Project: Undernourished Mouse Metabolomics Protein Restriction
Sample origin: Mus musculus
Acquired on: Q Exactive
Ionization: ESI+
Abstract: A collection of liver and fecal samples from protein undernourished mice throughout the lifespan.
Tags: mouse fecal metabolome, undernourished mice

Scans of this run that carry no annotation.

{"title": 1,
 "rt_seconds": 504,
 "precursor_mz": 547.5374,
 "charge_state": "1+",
 "ions": [[547.536, 100], [123.121, 67], [81.072, 33], [474.446, 16], [95.089, 11], [84.083, 10], [67.056, 9], [57.072, 9], [330.820, 6], [58.067, 6], [83.088, 6], [69.072, 5], [70.027, 5], [59.067, 4]]}

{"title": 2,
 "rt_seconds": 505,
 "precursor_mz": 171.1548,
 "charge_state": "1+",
 "ions": [[171.154, 100], [72.047, 96], [89.074, 86], [83.088, 25], [55.056, 17]]}

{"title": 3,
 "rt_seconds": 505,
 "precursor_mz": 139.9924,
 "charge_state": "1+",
 "ions": [[58.067, 100], [83.063, 39], [116.976, 33], [69.072, 16], [55.031, 14], [123.095, 12], [57.937, 12], [70.068, 11], [72.083, 6]]}

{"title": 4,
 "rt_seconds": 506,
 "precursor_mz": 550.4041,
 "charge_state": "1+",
 "ions": [[104.110, 100], [184.079, 89], [86.099, 49], [550.403, 40], [125.004, 23], [60.083, 13], [532.391, 6], [71.075, 6], [487.434, 4], [198.139, 3], [466.418, 3], [297.006, 3], [59.983, 3], [74.001, 2]]}

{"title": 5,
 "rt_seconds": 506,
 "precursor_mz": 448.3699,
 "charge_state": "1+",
 "ions": [[151.080, 100], [430.357, 44], [448.368, 21], [150.072, 20], [191.113, 19], [123.084, 9], [412.347, 8], [152.088, 7], [95.088, 6], [122.077, 6], [189.097, 3], [164.088, 3], [107.053, 3], [81.072, 3]]}

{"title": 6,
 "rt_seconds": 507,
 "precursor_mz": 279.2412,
 "ions": [[219.064, 100], [81.072, 89], [201.053, 86], [67.056, 82], [95.088, 74], [149.028, 66], [109.105, 34], [279.241, 34], [123.121, 20], [173.057, 17], [137.137, 10], [55.056, 10], [69.072, 9], [79.057, 9]]}

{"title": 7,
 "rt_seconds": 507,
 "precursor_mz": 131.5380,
 "ions": [[86.099, 100], [88.007, 53], [97.013, 25], [115.968, 9], [69.072, 6], [79.001, 5], [89.118, 5], [72.083, 4], [88.115, 3], [87.007, 3], [116.976, 3], [74.099, 3], [73.083, 2]]}

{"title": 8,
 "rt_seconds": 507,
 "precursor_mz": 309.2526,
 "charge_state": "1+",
 "ions": [[277.224, 100], [81.036, 46], [81.072, 31], [69.072, 30], [67.056, 29], [93.073, 27], [95.052, 26], [151.116, 24], [79.057, 22], [107.089, 22], [55.056, 21], [95.088, 18], [105.073, 18], [161.138, 17]]}

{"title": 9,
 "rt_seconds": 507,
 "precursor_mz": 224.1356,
 "ions": [[113.967, 100], [224.135, 82], [159.974, 62], [141.963, 56], [93.073, 55], [72.939, 29], [165.060, 29], [56.944, 22], [97.972, 22], [131.978, 19], [79.057, 17], [155.980, 17], [200.979, 17], [121.069, 16]]}

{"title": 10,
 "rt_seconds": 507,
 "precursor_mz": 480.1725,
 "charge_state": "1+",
 "ions": [[225.050, 100], [299.071, 79], [223.070, 73], [73.049, 27], [297.092, 26], [167.061, 24], [355.080, 20], [91.060, 17], [283.039, 15], [227.029, 12], [285.019, 11], [267.007, 11], [371.112, 9], [281.059, 7]]}

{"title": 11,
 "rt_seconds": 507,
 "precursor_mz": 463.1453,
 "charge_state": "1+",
 "ions": [[225.050, 100], [299.071, 70], [223.070, 43], [73.049, 26], [91.060, 19], [355.082, 18], [167.060, 16], [283.039, 15], [267.007, 12], [297.091, 11], [227.030, 11], [285.018, 10], [209.018, 6], [268.986, 6]]}

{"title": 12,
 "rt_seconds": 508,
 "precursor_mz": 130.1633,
 "ions": [[130.163, 100], [88.115, 39], [87.007, 22], [74.099, 11], [57.072, 8], [113.967, 5], [78.001, 2], [96.012, 2], [74.026, 2], [86.099, 2], [86.009, 1], [84.083, 1]]}

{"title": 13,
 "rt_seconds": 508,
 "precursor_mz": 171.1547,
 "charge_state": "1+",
 "ions": [[171.155, 100], [72.047, 95], [89.074, 85], [83.088, 26], [55.056, 18], [100.115, 6], [164.975, 3], [139.118, 2]]}

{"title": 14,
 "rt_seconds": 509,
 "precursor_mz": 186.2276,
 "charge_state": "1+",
 "ions": [[186.228, 100], [130.163, 17], [57.072, 10], [119.979, 6], [118.971, 6], [74.099, 6], [116.955, 4], [116.976, 2], [115.957, 2], [134.966, 2], [154.923, 2], [132.962, 1], [93.903, 1], [72.083, 1]]}

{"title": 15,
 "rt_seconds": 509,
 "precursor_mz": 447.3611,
 "ions": [[151.080, 100], [191.112, 37], [177.096, 24], [205.129, 15], [167.075, 11], [95.088, 11], [123.084, 10], [135.084, 10], [81.072, 8], [430.358, 6], [429.349, 5], [69.072, 5], [67.057, 5], [150.072, 5]]}

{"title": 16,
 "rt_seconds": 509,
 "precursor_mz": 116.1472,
 "ions": [[116.147, 100], [74.099, 44], [98.099, 27], [70.067, 4], [72.083, 4], [81.072, 3], [100.115, 3], [55.056, 1], [71.088, 1], [60.046, 1], [56.051, 1], [57.072, 1], [58.067, 1]]}

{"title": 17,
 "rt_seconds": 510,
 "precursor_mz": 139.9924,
 "ions": [[58.067, 100], [116.976, 40], [83.063, 37], [70.067, 16], [69.072, 14], [57.937, 10], [72.083, 9], [55.031, 7], [123.095, 7], [98.087, 5], [112.845, 5], [84.938, 5], [97.078, 5]]}

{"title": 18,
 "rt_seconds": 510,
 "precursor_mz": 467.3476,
 "ions": [[151.080, 100], [467.347, 44], [295.328, 40], [294.325, 30], [313.339, 28], [152.083, 26], [449.335, 22], [312.335, 15], [84.083, 14], [55.056, 10], [95.088, 10], [448.330, 9], [98.987, 8], [432.367, 7]]}

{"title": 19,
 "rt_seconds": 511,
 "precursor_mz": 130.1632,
 "ions": [[130.163, 100], [88.115, 37], [87.007, 15], [74.099, 11], [57.072, 9], [78.001, 5], [113.967, 4], [70.067, 1], [86.099, 1], [74.026, 1], [72.083, 1], [112.078, 1]]}

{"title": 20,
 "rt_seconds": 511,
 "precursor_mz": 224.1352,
 "ions": [[113.967, 100], [224.135, 75], [159.974, 68], [141.963, 53], [93.073, 47], [165.060, 27], [72.939, 24], [97.972, 21], [131.978, 21], [56.944, 20], [155.980, 18], [200.978, 18], [121.069, 15], [79.057, 14]]}

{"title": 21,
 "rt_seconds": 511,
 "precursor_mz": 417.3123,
 "ions": [[165.096, 100], [399.300, 28], [81.072, 23], [417.312, 20], [149.101, 16], [107.089, 14], [95.089, 13], [205.129, 13], [55.056, 11], [163.116, 11], [109.104, 11], [177.096, 10], [203.113, 10], [69.072, 9]]}

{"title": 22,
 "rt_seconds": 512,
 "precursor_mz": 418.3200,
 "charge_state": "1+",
 "ions": [[165.096, 100], [418.320, 71], [164.088, 30], [136.093, 11], [400.308, 9], [121.068, 9], [137.100, 9], [205.129, 7], [166.100, 6], [177.095, 4], [109.105, 4], [95.088, 4], [69.072, 3], [93.073, 3]]}

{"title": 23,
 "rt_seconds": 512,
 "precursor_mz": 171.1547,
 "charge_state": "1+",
 "ions": [[72.047, 100], [171.154, 87], [89.074, 81], [83.088, 27], [55.056, 18], [100.115, 10], [67.021, 2]]}

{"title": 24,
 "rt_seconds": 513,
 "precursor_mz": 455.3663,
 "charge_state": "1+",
 "ions": [[455.366, 100], [107.089, 20], [95.088, 14], [69.072, 13], [315.240, 12], [109.105, 10], [81.072, 10], [289.189, 9], [55.056, 8], [175.081, 8], [93.073, 7], [105.073, 6], [121.069, 6], [91.057, 6]]}

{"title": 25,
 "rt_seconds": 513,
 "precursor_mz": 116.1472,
 "ions": [[116.147, 100], [74.099, 47], [98.099, 27], [81.072, 5], [70.067, 4], [72.083, 3], [100.115, 3], [71.088, 2], [55.056, 1], [60.046, 1]]}

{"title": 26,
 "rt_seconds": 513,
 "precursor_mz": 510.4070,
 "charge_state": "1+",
 "ions": [[104.110, 100], [510.405, 29], [86.099, 24], [125.004, 15], [184.079, 14], [60.083, 10], [165.096, 6], [71.075, 4], [266.252, 4], [281.958, 4], [149.102, 3], [107.885, 3], [233.931, 3], [347.041, 3]]}

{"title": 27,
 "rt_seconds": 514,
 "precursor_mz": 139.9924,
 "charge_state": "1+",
 "ions": [[58.067, 100], [83.063, 37], [116.976, 31], [70.067, 18], [69.072, 10], [57.937, 9], [55.031, 9], [72.083, 9], [123.095, 8], [97.079, 6], [99.084, 4]]}

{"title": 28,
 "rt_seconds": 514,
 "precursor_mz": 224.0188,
 "ions": [[113.967, 100], [159.974, 47], [93.073, 44], [141.963, 44], [165.060, 28], [97.972, 21], [72.939, 20], [200.979, 19], [56.944, 18], [131.979, 15], [79.057, 15], [155.980, 15], [121.069, 12], [91.057, 12]]}

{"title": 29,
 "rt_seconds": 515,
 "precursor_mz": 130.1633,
 "ions": [[130.163, 100], [88.115, 42], [87.007, 25], [74.099, 11], [57.072, 9], [78.001, 6], [113.967, 6], [86.009, 2], [96.012, 2], [74.026, 1], [70.067, 1], [84.084, 1]]}

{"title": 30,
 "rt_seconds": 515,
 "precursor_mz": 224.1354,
 "ions": [[113.967, 100], [159.974, 67], [224.135, 65], [141.963, 59], [93.073, 45], [72.939, 27], [97.972, 26], [165.060, 25], [131.978, 21], [56.944, 20], [155.980, 19], [79.057, 16], [200.979, 15], [121.069, 13]]}

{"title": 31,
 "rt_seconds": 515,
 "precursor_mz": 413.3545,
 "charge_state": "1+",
 "ions": [[151.080, 100], [165.096, 76], [413.352, 61], [205.128, 36], [191.112, 28], [69.072, 26], [177.096, 23], [83.088, 20], [81.072, 17], [95.088, 17], [189.097, 12], [55.056, 11], [149.101, 11], [189.134, 10]]}

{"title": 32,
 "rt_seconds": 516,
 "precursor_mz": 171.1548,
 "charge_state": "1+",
 "ions": [[72.047, 100], [171.155, 100], [89.074, 74], [83.088, 31], [55.056, 18], [100.115, 11], [145.071, 3], [64.928, 3], [81.036, 2]]}

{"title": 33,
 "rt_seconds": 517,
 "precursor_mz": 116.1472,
 "ions": [[116.147, 100], [74.099, 48], [98.099, 33], [70.067, 4], [72.083, 4], [81.072, 3], [57.072, 2], [100.115, 2], [71.088, 2], [79.057, 1], [60.046, 1], [56.052, 1], [55.056, 1]]}

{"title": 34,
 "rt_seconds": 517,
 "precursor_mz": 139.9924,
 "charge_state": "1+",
 "ions": [[58.067, 100], [116.976, 27], [83.063, 27], [70.067, 16], [55.031, 13], [69.072, 11], [123.095, 8], [57.937, 5], [96.083, 4], [62.968, 4], [75.948, 4], [53.040, 3]]}

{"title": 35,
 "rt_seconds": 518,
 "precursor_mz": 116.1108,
 "ions": [[74.099, 100], [98.099, 63], [116.111, 28], [70.067, 12], [81.072, 9], [72.083, 7], [55.056, 4], [57.072, 3], [71.088, 3], [79.057, 2], [56.051, 2]]}

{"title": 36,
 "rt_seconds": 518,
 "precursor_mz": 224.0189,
 "ions": [[113.967, 100], [159.974, 59], [141.963, 58], [93.073, 42], [165.060, 23], [72.939, 22], [200.979, 22], [56.944, 21], [97.972, 20], [131.979, 19], [155.980, 16], [121.069, 13], [79.057, 12], [177.961, 11]]}

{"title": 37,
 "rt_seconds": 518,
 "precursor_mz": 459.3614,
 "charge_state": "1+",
 "ions": [[165.096, 100], [69.072, 22], [441.350, 19], [149.101, 18], [81.072, 18], [95.089, 16], [109.105, 14], [55.056, 14], [205.129, 14], [177.097, 12], [163.117, 11], [137.100, 10], [107.089, 10], [413.353, 9]]}

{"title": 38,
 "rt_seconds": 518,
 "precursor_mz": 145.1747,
 "ions": [[121.970, 100], [62.931, 37], [100.115, 37], [103.959, 5], [100.079, 3], [72.083, 3], [131.966, 2]]}

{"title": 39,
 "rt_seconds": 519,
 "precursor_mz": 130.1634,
 "ions": [[130.163, 100], [88.115, 39], [87.007, 26], [74.099, 13], [57.072, 8], [78.001, 7], [113.967, 5], [86.099, 2], [74.026, 1], [86.009, 1], [96.012, 1], [84.083, 1]]}

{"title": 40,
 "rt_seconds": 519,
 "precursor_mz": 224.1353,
 "ions": [[113.967, 100], [159.974, 73], [141.963, 69], [224.135, 67], [93.073, 37], [131.978, 24], [72.939, 24], [165.060, 24], [97.972, 22], [56.944, 20], [155.980, 20], [200.979, 18], [121.069, 16], [177.963, 11]]}

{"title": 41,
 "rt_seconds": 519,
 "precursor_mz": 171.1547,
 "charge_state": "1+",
 "ions": [[72.047, 100], [89.074, 95], [171.154, 90], [83.088, 24], [55.056, 18], [100.115, 16], [138.906, 3]]}

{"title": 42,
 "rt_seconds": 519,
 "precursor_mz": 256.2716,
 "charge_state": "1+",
 "ions": [[256.271, 100], [88.079, 15], [57.072, 12], [102.095, 7], [206.920, 6]]}

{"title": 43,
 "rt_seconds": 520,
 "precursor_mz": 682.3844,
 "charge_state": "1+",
 "ions": [[637.324, 100], [581.260, 41], [57.072, 41], [83.052, 38], [337.034, 35], [147.121, 31], [393.099, 16], [525.193, 16], [682.384, 15], [469.129, 9], [141.074, 7], [175.021, 7], [91.057, 7], [239.054, 6]]}

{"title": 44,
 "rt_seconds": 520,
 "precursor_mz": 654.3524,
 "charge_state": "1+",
 "ions": [[637.325, 100], [581.260, 46], [337.034, 30], [57.072, 28], [83.052, 27], [147.121, 25], [393.098, 14], [525.196, 13], [469.132, 7], [91.057, 5], [239.054, 5], [175.021, 5], [141.074, 5], [105.073, 3]]}

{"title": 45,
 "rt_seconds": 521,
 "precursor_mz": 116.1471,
 "ions": [[116.147, 100], [74.099, 43], [98.100, 36], [70.067, 6], [72.083, 5], [81.072, 4], [100.115, 3], [71.088, 2], [55.056, 2], [57.072, 1], [56.051, 1]]}

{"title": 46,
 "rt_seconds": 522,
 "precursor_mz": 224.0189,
 "ions": [[113.967, 100], [159.974, 51], [141.963, 41], [93.073, 41], [72.939, 22], [56.944, 22], [97.972, 21], [165.060, 21], [155.980, 19], [131.978, 17], [121.068, 15], [79.057, 13], [200.978, 12], [91.057, 8]]}

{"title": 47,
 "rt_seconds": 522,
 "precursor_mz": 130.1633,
 "ions": [[130.163, 100], [88.115, 40], [87.007, 15], [74.099, 11], [57.072, 10], [78.001, 4], [113.967, 3], [84.083, 1], [96.012, 1], [86.009, 1], [74.026, 1]]}

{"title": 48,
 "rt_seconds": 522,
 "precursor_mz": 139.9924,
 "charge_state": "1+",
 "ions": [[58.067, 100], [83.063, 41], [116.976, 26], [70.067, 18], [69.072, 16], [72.083, 10], [55.031, 8], [123.095, 6], [96.084, 4], [86.024, 4], [108.955, 4], [100.112, 4]]}

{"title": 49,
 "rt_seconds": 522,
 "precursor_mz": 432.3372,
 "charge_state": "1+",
 "ions": [[137.064, 100], [432.336, 90], [177.096, 53], [414.325, 51], [138.072, 33], [136.056, 27], [105.073, 25], [121.069, 16], [81.072, 16], [95.088, 14], [109.068, 12], [149.101, 12], [69.072, 11], [175.081, 10]]}

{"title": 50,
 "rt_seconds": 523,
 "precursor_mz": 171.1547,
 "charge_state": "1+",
 "ions": [[171.154, 100], [89.074, 99], [72.047, 97], [83.088, 28], [55.056, 25], [100.115, 13]]}

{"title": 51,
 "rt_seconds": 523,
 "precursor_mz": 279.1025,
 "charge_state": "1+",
 "ions": [[279.102, 100], [219.064, 46], [201.052, 41], [149.028, 23], [173.057, 7], [67.056, 3], [57.072, 3], [268.982, 2], [93.129, 2], [228.746, 2], [81.073, 2], [95.088, 2], [54.048, 2]]}

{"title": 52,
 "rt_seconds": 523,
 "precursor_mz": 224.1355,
 "ions": [[113.967, 100], [159.974, 60], [141.963, 59], [224.135, 50], [93.073, 36], [72.939, 25], [56.944, 22], [165.060, 22], [155.979, 19], [200.979, 18], [97.972, 17], [131.979, 17], [79.057, 16], [121.068, 14]]}

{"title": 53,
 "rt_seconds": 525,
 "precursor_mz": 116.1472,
 "ions": [[116.147, 100], [74.099, 44], [98.099, 38], [70.067, 5], [81.072, 4], [72.083, 4], [100.115, 2], [71.088, 2], [57.072, 2], [79.057, 2], [56.051, 2], [60.047, 1], [55.056, 1]]}

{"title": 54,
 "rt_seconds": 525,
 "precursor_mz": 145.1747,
 "ions": [[121.970, 100], [100.115, 44], [62.931, 39], [103.959, 6], [72.083, 3], [55.056, 3]]}

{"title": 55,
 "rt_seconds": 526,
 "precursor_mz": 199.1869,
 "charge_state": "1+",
 "ions": [[74.099, 100], [199.186, 34], [100.079, 30], [83.088, 9], [158.158, 6], [81.020, 5], [50.018, 5], [55.056, 4]]}

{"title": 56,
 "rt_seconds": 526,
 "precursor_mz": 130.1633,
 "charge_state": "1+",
 "ions": [[130.163, 100], [88.115, 38], [87.007, 11], [74.099, 11], [57.072, 9], [78.001, 3], [113.967, 3], [74.026, 1], [86.099, 1], [96.012, 1], [84.083, 1]]}

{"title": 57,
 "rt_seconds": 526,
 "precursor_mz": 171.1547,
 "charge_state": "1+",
 "ions": [[72.047, 100], [171.155, 95], [89.074, 87], [83.088, 25], [55.056, 21], [100.115, 19], [92.031, 3]]}

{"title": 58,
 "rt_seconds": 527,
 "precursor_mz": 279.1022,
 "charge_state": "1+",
 "ions": [[279.102, 100], [219.064, 38], [201.053, 30], [149.028, 24], [81.072, 6], [67.056, 5], [95.089, 5], [173.057, 4], [57.072, 2], [109.104, 2], [188.925, 2], [243.951, 2], [141.016, 2]]}

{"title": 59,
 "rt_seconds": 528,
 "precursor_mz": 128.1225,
 "ions": [[111.095, 100], [70.067, 43], [85.079, 32], [128.122, 13], [59.062, 6], [58.067, 2]]}

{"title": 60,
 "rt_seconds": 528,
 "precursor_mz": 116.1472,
 "ions": [[116.147, 100], [74.099, 47], [98.100, 34], [70.067, 6], [72.083, 5], [81.072, 5], [100.115, 4], [55.056, 2], [57.072, 2], [71.088, 1], [56.051, 1]]}

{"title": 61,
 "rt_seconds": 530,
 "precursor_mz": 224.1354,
 "ions": [[113.967, 100], [159.974, 62], [141.963, 61], [224.135, 46], [93.073, 30], [200.979, 28], [97.972, 27], [72.939, 26], [56.944, 26], [131.978, 23], [155.979, 22], [165.060, 14], [177.962, 11], [79.057, 10]]}

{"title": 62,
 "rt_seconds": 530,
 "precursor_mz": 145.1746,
 "ions": [[121.970, 100], [100.115, 48], [62.931, 38], [103.959, 5], [72.083, 4], [55.056, 3], [100.079, 3], [122.974, 2], [131.966, 2]]}

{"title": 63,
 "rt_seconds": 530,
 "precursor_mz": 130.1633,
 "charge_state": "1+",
 "ions": [[130.163, 100], [88.115, 39], [74.099, 12], [57.072, 12], [87.007, 11], [78.001, 2], [113.967, 2], [86.099, 2], [70.067, 1], [74.026, 1]]}

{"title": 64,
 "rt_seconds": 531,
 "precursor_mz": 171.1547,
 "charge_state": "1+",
 "ions": [[171.154, 100], [72.047, 98], [89.074, 89], [83.088, 32], [100.115, 24], [55.056, 22], [128.147, 3], [129.938, 3], [138.838, 3], [106.893, 3]]}

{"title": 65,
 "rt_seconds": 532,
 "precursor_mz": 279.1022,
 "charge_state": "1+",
 "ions": [[279.102, 100], [219.064, 40], [201.053, 33], [149.028, 22], [173.057, 7], [81.072, 3], [240.863, 2], [230.267, 2], [95.088, 2], [58.085, 2]]}

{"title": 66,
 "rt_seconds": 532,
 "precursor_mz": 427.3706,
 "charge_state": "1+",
 "ions": [[165.096, 100], [69.072, 31], [427.370, 17], [83.088, 11], [205.129, 10], [55.056, 9], [149.101, 9], [81.072, 7], [137.101, 7], [191.113, 7], [163.117, 6], [97.104, 6], [57.072, 6], [95.089, 6]]}

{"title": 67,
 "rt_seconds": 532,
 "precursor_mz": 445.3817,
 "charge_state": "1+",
 "ions": [[165.096, 100], [69.072, 34], [427.370, 28], [205.129, 15], [83.088, 15], [55.056, 15], [149.101, 11], [81.072, 10], [57.072, 9], [163.117, 8], [191.112, 8], [97.104, 8], [203.113, 8], [177.096, 8]]}

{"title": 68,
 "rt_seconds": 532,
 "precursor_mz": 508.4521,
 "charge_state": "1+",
 "ions": [[427.370, 100], [165.096, 73], [69.072, 19], [205.129, 9], [83.088, 7], [149.101, 6], [81.072, 6], [191.113, 5], [57.072, 5], [55.056, 5], [95.089, 4], [203.113, 4], [97.104, 4], [163.117, 4]]}

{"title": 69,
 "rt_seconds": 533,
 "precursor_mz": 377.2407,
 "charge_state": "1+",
 "ions": [[57.072, 100], [156.143, 89], [100.079, 11], [340.737, 3], [283.956, 3], [64.919, 3], [235.121, 3], [220.047, 3], [85.119, 2], [188.218, 2]]}

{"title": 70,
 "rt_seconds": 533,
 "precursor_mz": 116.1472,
 "ions": [[116.147, 100], [98.100, 49], [74.099, 47], [70.067, 8], [81.072, 5], [72.083, 4], [71.088, 3], [100.115, 3], [57.072, 3], [55.056, 2], [56.051, 2], [79.057, 1], [60.046, 1]]}

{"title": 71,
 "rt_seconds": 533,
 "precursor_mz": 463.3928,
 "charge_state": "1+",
 "ions": [[165.096, 100], [427.370, 55], [69.072, 34], [83.088, 15], [205.128, 12], [149.101, 11], [55.056, 10], [95.089, 10], [57.072, 8], [163.117, 7], [109.105, 6], [97.104, 6], [203.113, 6], [177.097, 6]]}

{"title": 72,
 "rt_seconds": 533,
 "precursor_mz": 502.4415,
 "ions": [[457.382, 100], [317.257, 27], [107.089, 14], [97.104, 7], [289.189, 7], [95.089, 6], [81.072, 6], [121.069, 6], [109.105, 6], [93.073, 5], [69.072, 4], [91.057, 4], [439.368, 3], [145.107, 3]]}

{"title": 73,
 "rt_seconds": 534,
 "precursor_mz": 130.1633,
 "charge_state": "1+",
 "ions": [[130.163, 100], [88.115, 39], [74.099, 13], [57.072, 11], [87.007, 7], [78.001, 2], [113.967, 2], [74.026, 1], [84.084, 1], [86.099, 1]]}

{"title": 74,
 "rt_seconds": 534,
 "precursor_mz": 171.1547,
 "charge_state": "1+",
 "ions": [[171.155, 100], [72.047, 97], [89.074, 83], [83.088, 27], [55.056, 24], [100.115, 23], [156.038, 4], [72.083, 3], [102.928, 3], [138.842, 3], [128.147, 3], [62.938, 3], [57.965, 2]]}

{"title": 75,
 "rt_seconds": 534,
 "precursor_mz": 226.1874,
 "ions": [[116.976, 100], [117.984, 80], [161.975, 78], [81.072, 77], [95.089, 60], [114.960, 55], [173.138, 47], [67.056, 41], [93.073, 40], [107.089, 39], [115.968, 34], [226.187, 28], [131.090, 27], [143.963, 24]]}

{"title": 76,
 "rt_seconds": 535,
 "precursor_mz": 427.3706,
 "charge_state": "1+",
 "ions": [[165.096, 100], [205.129, 15], [69.072, 14], [83.088, 12], [55.056, 10], [427.370, 10], [81.073, 10], [137.100, 9], [97.104, 9], [95.089, 8], [109.105, 8], [348.164, 7], [57.072, 7], [149.101, 6]]}

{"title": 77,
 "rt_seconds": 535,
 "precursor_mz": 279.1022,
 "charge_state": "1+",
 "ions": [[279.102, 100], [219.064, 35], [201.053, 27], [149.028, 19], [173.058, 4], [265.001, 2], [238.001, 2], [129.033, 2], [161.190, 2], [57.072, 2], [52.009, 2]]}

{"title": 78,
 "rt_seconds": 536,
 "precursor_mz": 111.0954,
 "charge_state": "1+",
 "ions": [[111.095, 100], [70.067, 15], [83.063, 2], [88.007, 2], [93.048, 2], [97.013, 1], [56.052, 1]]}

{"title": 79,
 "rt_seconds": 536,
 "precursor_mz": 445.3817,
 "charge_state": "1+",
 "ions": [[165.096, 100], [69.072, 20], [151.080, 15], [55.056, 11], [445.382, 11], [83.088, 10], [205.129, 10], [163.117, 9], [81.072, 9], [191.113, 9], [149.101, 9], [177.097, 9], [95.089, 7], [137.101, 7]]}

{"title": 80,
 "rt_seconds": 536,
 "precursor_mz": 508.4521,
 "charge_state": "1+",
 "ions": [[165.096, 100], [445.381, 46], [427.371, 41], [177.060, 21], [69.072, 14], [83.088, 9], [205.129, 9], [55.056, 8], [177.097, 7], [81.072, 7], [163.117, 7], [109.104, 6], [57.072, 6], [191.112, 6]]}

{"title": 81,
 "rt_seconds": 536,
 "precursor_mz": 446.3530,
 "ions": [[151.080, 100], [446.352, 74], [165.096, 30], [428.339, 21], [150.072, 19], [191.113, 17], [166.100, 9], [95.089, 9], [123.084, 9], [400.345, 9], [69.072, 8], [152.088, 7], [122.076, 7], [177.096, 5]]}

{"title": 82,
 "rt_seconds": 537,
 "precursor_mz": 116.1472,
 "ions": [[116.147, 100], [98.100, 54], [74.099, 48], [70.067, 9], [81.072, 7], [72.083, 4], [71.088, 3], [100.115, 2], [56.051, 2], [55.056, 2], [57.072, 1], [58.067, 1]]}

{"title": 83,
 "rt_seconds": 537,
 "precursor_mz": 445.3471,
 "ions": [[165.096, 100], [69.072, 23], [151.080, 14], [55.056, 14], [83.088, 13], [205.129, 13], [177.097, 12], [191.113, 12], [149.101, 10], [427.372, 10], [81.072, 10], [163.117, 9], [137.100, 8], [95.088, 8]]}

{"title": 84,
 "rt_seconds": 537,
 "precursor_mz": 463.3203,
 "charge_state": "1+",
 "ions": [[177.060, 100], [145.033, 51], [165.096, 19], [117.037, 19], [149.064, 6], [89.041, 5], [69.072, 4], [427.370, 3], [83.088, 3], [149.101, 3], [191.112, 2], [55.056, 2], [81.072, 2]]}

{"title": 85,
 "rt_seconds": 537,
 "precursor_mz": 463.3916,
 "ions": [[177.060, 100], [145.033, 58], [165.096, 23], [117.037, 21], [149.064, 8], [89.041, 6], [69.072, 6], [427.371, 5], [205.129, 4], [55.056, 4], [83.088, 3], [149.101, 2], [151.080, 2], [177.095, 2]]}

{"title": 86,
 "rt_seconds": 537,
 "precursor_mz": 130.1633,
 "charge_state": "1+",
 "ions": [[130.163, 100], [88.115, 37], [74.099, 11], [87.007, 10], [57.072, 9], [78.001, 2], [113.967, 2], [86.099, 1], [72.083, 1], [70.067, 1], [84.083, 1]]}

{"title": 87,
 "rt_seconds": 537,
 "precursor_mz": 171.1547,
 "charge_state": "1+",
 "ions": [[171.155, 100], [72.047, 86], [89.074, 81], [100.115, 28], [83.088, 21], [55.056, 16], [72.083, 3]]}

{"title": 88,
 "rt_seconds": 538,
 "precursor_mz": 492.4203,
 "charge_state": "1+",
 "ions": [[429.349, 100], [167.075, 81], [69.072, 50], [83.088, 19], [57.072, 16], [55.056, 16], [151.080, 14], [95.088, 13], [97.104, 12], [207.108, 11], [81.072, 10], [193.092, 9], [137.064, 8], [347.268, 8]]}

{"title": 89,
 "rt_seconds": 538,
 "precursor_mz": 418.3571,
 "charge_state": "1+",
 "ions": [[400.346, 100], [137.064, 45], [177.097, 34], [138.072, 17], [136.056, 16], [69.072, 8], [150.072, 7], [81.072, 6], [95.088, 6], [109.105, 5], [121.069, 5], [108.060, 4], [163.080, 4], [83.088, 3]]}

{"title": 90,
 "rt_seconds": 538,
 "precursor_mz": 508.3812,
 "ions": [[165.096, 100], [427.371, 60], [445.383, 20], [69.072, 14], [177.060, 14], [205.129, 9], [83.088, 9], [191.112, 7], [177.097, 7], [149.101, 6], [55.056, 6], [345.289, 5], [219.145, 5], [109.105, 5]]}

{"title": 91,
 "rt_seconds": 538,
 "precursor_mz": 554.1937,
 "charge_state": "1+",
 "ions": [[355.081, 100], [225.050, 97], [73.049, 93], [91.060, 70], [371.112, 66], [223.070, 65], [285.018, 53], [299.071, 48], [283.039, 15], [268.986, 13], [267.006, 12], [297.091, 10], [227.029, 9], [167.061, 6]]}
